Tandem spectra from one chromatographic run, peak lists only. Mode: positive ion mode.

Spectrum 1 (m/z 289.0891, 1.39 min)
(289.089,1000),(286.020,61),(285.018,167),(273.141,59),(272.128,99),(267.005,75),(251.066,201),(248.993,56),(231.120,141),(230.120,346),(230.095,92),(229.084,508),(202.088,172),(200.073,102),(175.037,61),(172.073,80),(160.004,61),(158.997,59),(144.079,71),(139.073,54),(128.071,80),(114.053,56)

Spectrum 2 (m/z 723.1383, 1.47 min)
(411.073,68),(410.078,221),(409.075,1000),(338.060,83),(337.054,304),(297.054,41),(265.155,284),(233.027,302),(199.036,303),(193.046,43),(178.060,76),(177.055,899),(147.044,58),(146.032,42),(145.028,143),(136.059,48),(117.032,41)

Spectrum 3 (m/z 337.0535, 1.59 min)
(337.054,1000),(317.105,56),(295.099,38),(265.068,39),(233.134,39),(223.080,54),(217.053,41),(207.067,107),(193.091,35),(190.087,35),(189.988,35),(188.073,47),(179.150,35),(177.053,72),(175.039,71),(172.113,36),(159.098,44),(156.079,38),(143.089,37),(127.035,68),(122.058,55),(116.074,55)

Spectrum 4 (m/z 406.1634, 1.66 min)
(406.163,368),(404.220,74),(331.129,62),(313.119,84),(279.139,70),(277.121,83),(260.103,81),(259.111,636),(233.026,318),(199.037,259),(179.047,76),(178.060,88),(177.054,1000),(174.094,71),(162.020,199),(156.084,73),(145.028,279),(144.011,57),(141.090,50),(127.039,77),(84.046,53),(81.068,64)

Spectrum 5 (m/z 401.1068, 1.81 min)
(401.104,529),(399.221,92),(399.155,81),(399.133,85),(357.149,64),(357.122,83),(311.062,62),(223.131,85),(207.140,91),(207.062,160),(205.095,59),(195.068,83),(189.128,127),(178.058,111),(177.054,1000),(175.080,97),(175.038,88),(154.085,65),(145.028,203),(127.041,85),(105.019,86),(86.097,81)

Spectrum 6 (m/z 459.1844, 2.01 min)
(459.183,1000),(457.244,130),(457.169,322),(456.235,48),(416.201,86),(415.194,329),(413.177,67),(373.185,49),(371.169,38),(230.089,82),(230.056,31),(229.087,706),(211.131,38),(209.119,34),(208.068,38),(207.064,244),(187.076,31),(177.054,33),(175.148,72),(175.040,59),(167.105,40),(133.100,32)

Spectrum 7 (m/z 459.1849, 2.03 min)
(459.185,868),(457.242,170),(457.170,308),(416.198,121),(415.197,281),(373.181,66),(353.100,157),(343.083,47),(311.090,156),(230.087,179),(229.086,1000),(229.049,123),(213.051,45),(193.166,46),(186.030,51),(175.148,98),(175.038,105),(167.108,83),(151.040,66),(136.076,45),(133.100,55),(127.036,49)

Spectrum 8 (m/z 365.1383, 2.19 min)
(365.135,1000),(336.124,554),(325.128,90),(324.124,110),(323.126,160),(320.093,253),(305.113,358),(246.093,96),(245.089,121),(232.111,95),(217.095,106),(213.050,100),(212.075,248),(207.067,344),(200.064,90),(199.061,123),(175.041,197),(151.077,165),(147.043,133),(145.027,128),(137.059,346),(119.049,180)

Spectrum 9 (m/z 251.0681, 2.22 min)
(251.067,1000),(249.100,43),(238.111,51),(238.063,41),(235.183,44),(233.126,40),(219.079,53),(219.013,42),(209.012,41),(208.065,54),(194.041,44),(191.021,48),(180.080,48),(149.093,44),(140.144,40),(122.104,40),(115.005,57),(109.102,56),(107.052,44),(105.033,60),(85.028,41),(81.033,45)

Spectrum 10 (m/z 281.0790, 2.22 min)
(281.079,1000),(265.105,180),(262.217,140),(247.082,265),(245.117,147),(239.102,140),(234.119,143),(208.819,132),(207.101,151),(204.103,162),(195.066,129),(192.998,129),(177.131,291),(167.080,129),(162.128,125),(151.108,125),(143.102,125),(134.108,136),(121.059,125),(116.072,136),(98.977,165),(78.063,169)

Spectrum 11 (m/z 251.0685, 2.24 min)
(251.067,1000),(249.079,260),(233.154,224),(208.108,142),(207.034,155),(195.064,151),(187.088,237),(186.028,155),(178.064,178),(166.088,160),(163.062,260),(151.042,146),(134.043,155),(127.029,142),(123.117,164),(122.011,173),(121.064,242),(93.069,192),(86.994,311),(85.063,215),(84.082,183),(82.036,215)

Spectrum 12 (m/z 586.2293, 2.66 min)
(586.232,646),(381.173,138),(380.172,666),(276.082,127),(275.082,850),(274.079,922),(273.076,1000),(272.064,112),(271.058,77),(219.121,77),(218.117,449),(208.068,84),(207.066,261),(175.041,262),(155.022,144),(154.022,379),(153.019,848),(148.046,125),(147.043,196),(129.057,159),(119.049,85),(85.029,86)

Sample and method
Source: Citrus sinensis
MS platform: maXis 4G
Preparation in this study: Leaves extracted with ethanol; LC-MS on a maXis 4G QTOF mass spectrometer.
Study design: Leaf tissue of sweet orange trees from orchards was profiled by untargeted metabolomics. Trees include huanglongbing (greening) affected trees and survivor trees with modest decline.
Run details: method: maXis 4G LC-MS; material: leaf; extract: ethanol
Data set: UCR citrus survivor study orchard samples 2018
